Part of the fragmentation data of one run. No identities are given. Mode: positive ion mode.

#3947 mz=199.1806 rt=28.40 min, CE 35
add_peak(74.0466, 67) add_peak(100.1032, 26) add_peak(117.1469, 5) add_peak(123.1260, 3) add_peak(126.9518, 3)
add_peak(139.0899, 6) add_peak(153.0720, 3) add_peak(158.0368, 100) add_peak(163.0665, 3) add_peak(181.2264, 19)

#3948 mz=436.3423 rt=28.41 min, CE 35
add_peak(259.0523, 2) add_peak(278.8672, 1) add_peak(355.2303, 19) add_peak(372.7115, 2) add_peak(373.3383, 7)
add_peak(390.9084, 100) add_peak(398.2397, 1) add_peak(400.1965, 2) add_peak(418.0756, 8) add_peak(419.1463, 2)

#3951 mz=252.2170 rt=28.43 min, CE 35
add_peak(151.0029, 3) add_peak(177.0743, 3) add_peak(192.0420, 3) add_peak(207.1013, 100) add_peak(210.2354, 3)
add_peak(211.0367, 23) add_peak(222.2321, 3) add_peak(228.9645, 3) add_peak(234.1815, 13) add_peak(235.8525, 3)

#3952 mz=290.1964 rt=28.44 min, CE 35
add_peak(127.0992, 9) add_peak(147.0411, 6) add_peak(169.0152, 13) add_peak(226.9710, 100) add_peak(245.1295, 78)
add_peak(248.9990, 50) add_peak(255.1541, 6) add_peak(266.7892, 22) add_peak(272.1224, 48) add_peak(273.0795, 42)

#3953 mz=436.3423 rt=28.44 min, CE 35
add_peak(148.8647, 2) add_peak(169.1507, 2) add_peak(243.2634, 3) add_peak(279.3493, 2) add_peak(355.2113, 17)
add_peak(372.2505, 3) add_peak(373.1079, 18) add_peak(391.0021, 100) add_peak(400.4627, 4) add_peak(417.8902, 3)

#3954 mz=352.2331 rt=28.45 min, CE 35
add_peak(111.1528, 8) add_peak(131.0070, 10) add_peak(140.9636, 16) add_peak(265.2625, 7) add_peak(279.2378, 12)
add_peak(306.9986, 32) add_peak(308.1157, 7) add_peak(311.0537, 24) add_peak(315.9676, 9) add_peak(334.1975, 100)

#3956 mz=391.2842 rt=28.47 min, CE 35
add_peak(149.1207, 100) add_peak(167.0284, 20) add_peak(278.9615, 42) add_peak(298.0969, 6) add_peak(309.1060, 6)
add_peak(326.9684, 20) add_peak(345.0927, 8) add_peak(347.0303, 8) add_peak(372.0598, 6) add_peak(372.8290, 7)

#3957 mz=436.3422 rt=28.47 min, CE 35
add_peak(278.9850, 2) add_peak(355.1378, 28) add_peak(372.6727, 6) add_peak(373.2738, 12) add_peak(374.3103, 2)
add_peak(390.4480, 33) add_peak(391.0660, 100) add_peak(395.7772, 2) add_peak(401.1101, 3) add_peak(418.1120, 5)

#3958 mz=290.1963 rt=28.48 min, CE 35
add_peak(127.0818, 28) add_peak(170.9007, 21) add_peak(185.0693, 25) add_peak(226.9370, 69) add_peak(228.2648, 24)
add_peak(244.1931, 49) add_peak(245.0135, 74) add_peak(249.0324, 100) add_peak(272.1098, 54) add_peak(272.9497, 87)

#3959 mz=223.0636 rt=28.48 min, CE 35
add_peak(165.2074, 2) add_peak(179.1174, 1) add_peak(183.9932, 5) add_peak(189.1749, 2) add_peak(197.0349, 1)
add_peak(202.0941, 1) add_peak(207.1662, 4) add_peak(209.0327, 100) add_peak(211.0370, 8)

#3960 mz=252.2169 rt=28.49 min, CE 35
add_peak(196.0406, 6) add_peak(205.9162, 5) add_peak(207.2108, 100) add_peak(208.2672, 3) add_peak(209.1169, 4)
add_peak(211.1471, 18) add_peak(216.2586, 3) add_peak(229.0612, 14) add_peak(234.1736, 15) add_peak(236.1191, 4)

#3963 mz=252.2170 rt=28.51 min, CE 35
add_peak(116.9516, 2) add_peak(189.0525, 2) add_peak(194.1265, 5) add_peak(206.1215, 4) add_peak(207.1174, 100)
add_peak(211.0571, 15) add_peak(228.7820, 3) add_peak(234.1523, 19) add_peak(235.2599, 5) add_peak(239.8822, 3)

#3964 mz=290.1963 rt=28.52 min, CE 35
add_peak(171.1317, 36) add_peak(172.1526, 11) add_peak(227.1402, 45) add_peak(244.1211, 44) add_peak(245.1411, 20)
add_peak(248.8994, 52) add_peak(261.9076, 8) add_peak(272.2971, 100) add_peak(273.0739, 50) add_peak(280.9227, 22)

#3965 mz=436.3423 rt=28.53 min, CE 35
add_peak(167.1071, 2) add_peak(195.2182, 3) add_peak(228.9641, 2) add_peak(279.0068, 5) add_peak(355.1973, 20)
add_peak(373.1446, 14) add_peak(382.9828, 2) add_peak(390.9231, 100) add_peak(395.6756, 2) add_peak(418.1387, 12)

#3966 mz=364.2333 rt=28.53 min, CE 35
add_peak(115.1416, 23) add_peak(169.1779, 38) add_peak(233.1510, 22) add_peak(251.1802, 45) add_peak(261.0307, 19)
add_peak(282.9492, 18) add_peak(300.7247, 85) add_peak(318.1858, 21) add_peak(319.2631, 57) add_peak(346.2767, 100)

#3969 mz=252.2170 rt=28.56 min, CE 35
add_peak(117.1430, 2) add_peak(189.0077, 3) add_peak(194.2445, 3) add_peak(196.2369, 2) add_peak(207.1448, 100)
add_peak(210.9238, 24) add_peak(216.1991, 2) add_peak(228.9907, 6) add_peak(234.1215, 22) add_peak(236.0204, 4)

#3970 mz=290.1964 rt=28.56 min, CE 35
add_peak(117.1402, 16) add_peak(155.1193, 18) add_peak(171.0130, 30) add_peak(172.1048, 18) add_peak(227.2770, 49)
add_peak(245.0096, 65) add_peak(248.0512, 22) add_peak(248.9626, 100) add_peak(266.8572, 55) add_peak(273.0955, 50)

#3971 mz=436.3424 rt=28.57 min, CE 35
add_peak(272.9883, 3) add_peak(278.8056, 2) add_peak(355.1418, 29) add_peak(372.9615, 20) add_peak(390.3495, 14)
add_peak(391.0176, 100) add_peak(392.1968, 3) add_peak(395.0705, 3) add_peak(418.0082, 4) add_peak(418.8324, 2)

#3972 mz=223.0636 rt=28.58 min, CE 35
add_peak(183.2084, 2) add_peak(183.9417, 7) add_peak(207.2088, 3) add_peak(209.0462, 100) add_peak(211.1260, 8)

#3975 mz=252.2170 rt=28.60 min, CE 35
add_peak(130.0995, 1) add_peak(176.1815, 4) add_peak(194.2037, 2) add_peak(196.1390, 2) add_peak(207.0752, 100)
add_peak(211.0726, 18) add_peak(224.0702, 2) add_peak(228.9298, 3) add_peak(234.0191, 20) add_peak(236.0703, 7)

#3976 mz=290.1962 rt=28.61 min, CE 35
add_peak(126.8956, 9) add_peak(135.0500, 9) add_peak(209.2535, 10) add_peak(226.9008, 100) add_peak(244.1670, 18)
add_peak(245.1976, 20) add_peak(248.9102, 72) add_peak(266.9788, 7) add_peak(272.1438, 33) add_peak(273.1183, 29)

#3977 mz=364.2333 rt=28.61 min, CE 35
add_peak(115.0088, 25) add_peak(169.0824, 41) add_peak(233.2184, 30) add_peak(251.2581, 65) add_peak(282.9595, 44)
add_peak(301.0851, 87) add_peak(319.1457, 73) add_peak(322.8900, 42) add_peak(346.1145, 100) add_peak(346.9680, 29)

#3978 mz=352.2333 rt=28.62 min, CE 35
add_peak(111.1183, 9) add_peak(113.0345, 15) add_peak(123.0021, 21) add_peak(131.0882, 13) add_peak(278.0370, 12)
add_peak(288.7800, 100) add_peak(305.9396, 17) add_peak(311.1542, 20) add_peak(334.1671, 71) add_peak(343.4147, 12)

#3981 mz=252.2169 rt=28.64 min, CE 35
add_peak(182.1367, 2) add_peak(207.0149, 100) add_peak(210.1321, 4) add_peak(210.9672, 12) add_peak(222.2705, 2)
add_peak(228.9606, 5) add_peak(234.1462, 17) add_peak(236.1981, 3) add_peak(242.9824, 2) add_peak(243.7433, 3)

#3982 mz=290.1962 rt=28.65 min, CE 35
add_peak(172.0381, 16) add_peak(209.2484, 11) add_peak(227.1715, 56) add_peak(230.1319, 15) add_peak(231.1475, 35)
add_peak(243.9700, 25) add_peak(244.8956, 78) add_peak(248.9742, 75) add_peak(272.1719, 100) add_peak(273.2286, 19)

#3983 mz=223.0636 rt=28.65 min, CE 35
add_peak(183.1222, 3) add_peak(184.0810, 8) add_peak(189.2044, 2) add_peak(197.1428, 2) add_peak(207.1405, 9)
add_peak(208.1702, 3) add_peak(209.0975, 100) add_peak(211.0270, 9)

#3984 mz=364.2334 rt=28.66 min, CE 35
add_peak(123.1063, 25) add_peak(137.1264, 18) add_peak(169.1200, 35) add_peak(240.8067, 28) add_peak(251.1169, 16)
add_peak(283.0497, 30) add_peak(301.2172, 100) add_peak(319.2681, 60) add_peak(346.0624, 94) add_peak(347.1457, 25)

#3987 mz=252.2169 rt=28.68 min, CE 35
add_peak(126.1423, 2) add_peak(188.9660, 3) add_peak(207.0378, 100) add_peak(207.8977, 3) add_peak(209.8388, 3)
add_peak(211.0596, 12) add_peak(228.8559, 4) add_peak(234.1052, 15) add_peak(236.1496, 1) add_peak(236.9478, 1)

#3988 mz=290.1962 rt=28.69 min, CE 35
add_peak(126.9541, 19) add_peak(171.0998, 49) add_peak(184.8751, 20) add_peak(227.0441, 100) add_peak(231.0188, 15)
add_peak(244.9796, 68) add_peak(248.9416, 46) add_peak(266.9042, 20) add_peak(272.1467, 60) add_peak(273.2114, 73)

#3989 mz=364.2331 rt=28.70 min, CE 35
add_peak(169.1114, 32) add_peak(187.0434, 16) add_peak(233.8827, 25) add_peak(251.1232, 25) add_peak(282.9693, 39)
add_peak(300.9238, 100) add_peak(318.7295, 41) add_peak(319.3640, 48) add_peak(323.0396, 17) add_peak(346.0406, 59)

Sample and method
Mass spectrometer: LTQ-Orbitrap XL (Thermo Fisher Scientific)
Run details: blank or medium control
Project: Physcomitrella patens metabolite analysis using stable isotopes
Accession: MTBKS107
